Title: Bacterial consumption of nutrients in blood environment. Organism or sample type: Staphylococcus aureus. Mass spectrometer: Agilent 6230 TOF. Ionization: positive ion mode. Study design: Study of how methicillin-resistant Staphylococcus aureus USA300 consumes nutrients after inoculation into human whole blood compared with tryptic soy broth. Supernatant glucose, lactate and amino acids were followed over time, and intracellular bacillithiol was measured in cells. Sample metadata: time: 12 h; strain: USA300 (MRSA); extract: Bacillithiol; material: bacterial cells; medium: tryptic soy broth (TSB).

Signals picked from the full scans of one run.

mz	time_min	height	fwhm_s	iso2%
90.976	5.04	6.0e4	66	-
186.225	5.07	1.3e5	12	-
268.110	5.09	2.3e5	9	2
256.174	5.12	1.1e5	126	-
174.042	5.14	1.8e5	9	-
274.280	5.14	1.2e5	12	-
152.062	5.15	1.3e5	8	-
215.070	5.15	7.6e4	9	-
232.086	5.15	5.3e4	9	-
262.186	5.17	5.4e4	11	-
205.098	5.25	1.3e5	8	-
489.216	5.27	5.6e4	238	-
452.232	5.30	1.2e5	8	-
166.089	5.32	1.6e6	7	-
353.229	5.32	4.4e5	11	4
224.133	5.32	2.6e5	7	-
120.082	5.32	7.7e4	5	-
367.246	5.34	1.8e6	11	4
207.118	5.34	5.1e5	7	2
430.251	5.35	2.5e6	7	5
474.277	5.35	8.0e4	8	-
309.056	5.35	5.1e4	9	-
265.092	5.37	9.1e5	6	6
287.074	5.37	1.8e5	7	6
551.151	5.37	7.2e4	6	14
573.132	5.37	6.6e4	6	12
529.169	5.37	5.0e4	5	-
130.160	5.40	2.4e6	8	-
171.189	5.40	1.3e5	8	-
374.225	5.40	1.2e5	6	6
256.183	5.40	8.4e4	6	-
312.237	5.40	8.1e4	9	-
261.131	5.40	7.5e4	6	-
188.205	5.40	6.1e4	9	-
228.237	5.42	4.1e5	7	-
182.085	5.42	3.5e5	6	-
358.265	5.42	6.9e4	6	-
240.129	5.42	5.5e4	6	-
416.236	5.44	5.3e4	6	-
223.114	5.45	1.8e5	6	-
187.148	5.45	5.7e4	7	-
132.103	5.47	8.6e6	7	-
173.132	5.47	5.3e6	7	-
190.148	5.47	1.9e6	7	-
86.096	5.47	7.7e5	8	-
314.180	5.47	2.3e5	10	-
252.115	5.47	1.9e5	6	-
192.161	5.47	7.8e4	9	-
250.233	5.47	6.4e4	5	-
178.147	5.47	6.0e4	8	-
272.192	5.49	3.7e5	7	3
134.115	5.49	1.3e5	14	-
333.035	5.49	8.5e4	9	-
178.012	5.49	5.9e4	11	-
355.017	5.49	5.6e4	9	-
226.088	5.49	5.6e4	6	-
510.036	5.49	5.4e4	8	-
231.176	5.49	5.1e4	7	-
222.118	5.50	2.4e5	6	-
144.984	5.50	1.0e5	6	-
134.046	5.52	1.5e6	8	1
150.060	5.52	9.1e5	7	-
175.075	5.52	4.1e5	8	-
192.091	5.52	3.2e5	9	-
208.105	5.52	7.4e4	7	-
415.050	5.52	7.0e4	15	65
88.039	5.52	6.0e4	8	-
74.024	5.52	5.3e4	8	-
243.140	5.55	5.0e4	8	-
146.117	5.59	1.0e5	8	-
330.234	5.60	2.0e5	7	-
358.265	5.60	7.9e4	5	-
331.233	5.60	5.8e4	8	-
191.089	5.62	5.0e5	8	-
238.113	5.62	1.3e5	6	-
133.078	5.64	6.1e5	5	-
282.126	5.64	1.8e5	6	-
306.119	5.64	1.1e5	5	-
298.208	5.64	5.2e4	6	-
460.261	5.65	2.1e5	8	6
148.062	5.67	6.3e6	10	1
188.132	5.67	9.5e5	10	-
206.107	5.67	3.6e5	10	-
317.102	5.67	2.4e5	8	-
130.050	5.67	1.8e5	10	-
84.044	5.67	1.4e5	9	-
102.055	5.67	1.4e5	9	-
295.120	5.67	1.2e5	6	-
170.045	5.67	1.1e5	8	-
138.091	5.67	7.3e4	8	-
386.166	5.67	6.9e4	8	-
330.139	5.67	5.0e4	9	-
361.066	5.69	9.3e4	14	-
383.048	5.69	6.3e4	14	-
159.116	5.70	1.4e6	15	-
258.114	5.70	9.7e4	7	-
552.082	5.70	6.7e4	14	-
192.028	5.70	5.8e4	16	-
189.093	5.74	7.9e5	12	-
229.160	5.74	9.3e4	10	-
102.100	5.75	1.0e5	8	-
353.128	5.75	5.7e4	30	21
300.164	5.79	1.2e5	11	-
118.086	5.80	3.8e6	10	-
176.132	5.80	7.1e5	10	5
72.081	5.80	4.7e5	10	-
119.094	5.80	2.3e5	9	-
160.111	5.87	3.2e6	10	-
205.065	5.87	7.0e4	12	-
175.076	5.89	8.7e4	16	-
197.119	5.89	8.0e4	15	-
179.091	5.89	6.8e4	9	-
246.093	5.89	6.6e4	12	-
316.219	5.92	1.4e6	11	3
171.153	5.92	6.3e5	8	-
178.076	5.92	4.5e5	10	-
197.167	5.94	8.6e4	8	-
338.216	5.94	6.3e4	8	-
156.141	5.95	1.0e6	8	-
167.083	5.95	1.2e5	5	-
360.245	5.95	1.0e5	8	-
58.065	5.97	7.0e5	8	-
254.131	5.97	1.0e5	5	-
248.228	5.99	7.3e5	7	-
146.097	5.99	3.2e5	6	-
118.061	6.00	2.4e5	7	-
153.066	6.00	9.9e4	10	-
286.148	6.02	4.1e5	8	-
174.116	6.02	3.0e5	7	-
113.071	6.02	2.6e5	11	-
147.113	6.02	1.2e5	6	-
176.135	6.02	7.2e4	9	-
104.071	6.04	1.0e7	11	1
145.099	6.04	3.2e6	12	-
162.115	6.04	2.1e6	11	-
60.056	6.04	5.8e5	8	-
164.128	6.04	7.8e4	12	-
177.093	6.04	5.4e4	6	-
131.085	6.05	7.7e5	8	-
136.063	6.05	5.0e5	7	-
90.055	6.05	4.8e5	11	-
190.134	6.05	2.6e5	5	-
148.101	6.05	1.6e5	10	-
260.179	6.05	1.1e5	5	-
194.110	6.05	9.2e4	7	-
175.114	6.05	7.6e4	8	-
130.098	6.07	2.6e6	8	-
161.095	6.07	4.4e5	9	-
70.065	6.07	1.2e5	9	-
202.126	6.07	1.0e5	9	-
112.086	6.07	9.5e4	9	-
143.119	6.07	7.4e4	7	-
171.109	6.07	6.3e4	4	-
241.146	6.07	6.0e4	7	-
219.139	6.07	5.2e4	10	-
185.133	6.09	1.1e5	6	-
365.149	6.09	5.5e4	6	-
178.137	6.10	2.1e6	7	-
387.130	6.10	7.6e4	7	-
162.081	6.14	6.1e5	4	-
150.129	6.14	4.7e5	6	-
134.031	6.14	1.2e5	6	-
160.100	6.14	1.0e5	5	-
116.082	6.14	1.0e5	8	-
175.060	6.14	6.2e4	6	-
194.122	6.14	5.6e4	6	-
273.050	6.14	5.4e4	6	-
74.096	6.15	4.1e6	5	-
115.122	6.15	2.7e5	5	-
118.097	6.15	2.2e5	9	-
132.139	6.15	1.7e5	5	-
256.173	6.15	1.6e5	4	-
128.108	6.15	1.6e5	5	-
135.093	6.15	9.5e4	6	-
216.201	6.15	6.5e4	5	-
74.060	6.20	3.5e6	9	-
270.000	6.20	1.1e5	10	-
115.086	6.20	7.6e4	9	-
132.102	6.20	6.1e4	10	-
80.049	6.22	5.6e4	8	-
102.128	6.42	5.6e5	28	-
171.116	6.45	2.4e5	12	-
193.099	6.45	1.4e5	12	-
701.498	6.62	2.8e6	16	10
769.483	6.64	1.8e5	17	11
226.957	6.65	1.7e5	95	-
362.934	6.65	7.6e4	79	-
837.469	6.65	6.3e4	18	14
498.224	6.65	5.4e4	20	-
294.946	6.69	6.8e4	95	-
430.921	6.69	6.0e4	71	-
84.081	6.89	1.4e5	129	-
158.966	7.04	8.1e4	125	-
157.099	7.34	6.6e4	33	-
116.070	7.35	2.4e5	12	-
149.020	7.57	1.2e5	132	-
207.065	7.59	6.0e4	134	-
90.977	7.60	2.9e5	134	-
132.004	7.60	1.7e5	132	-
202.185	7.62	1.4e5	65	-
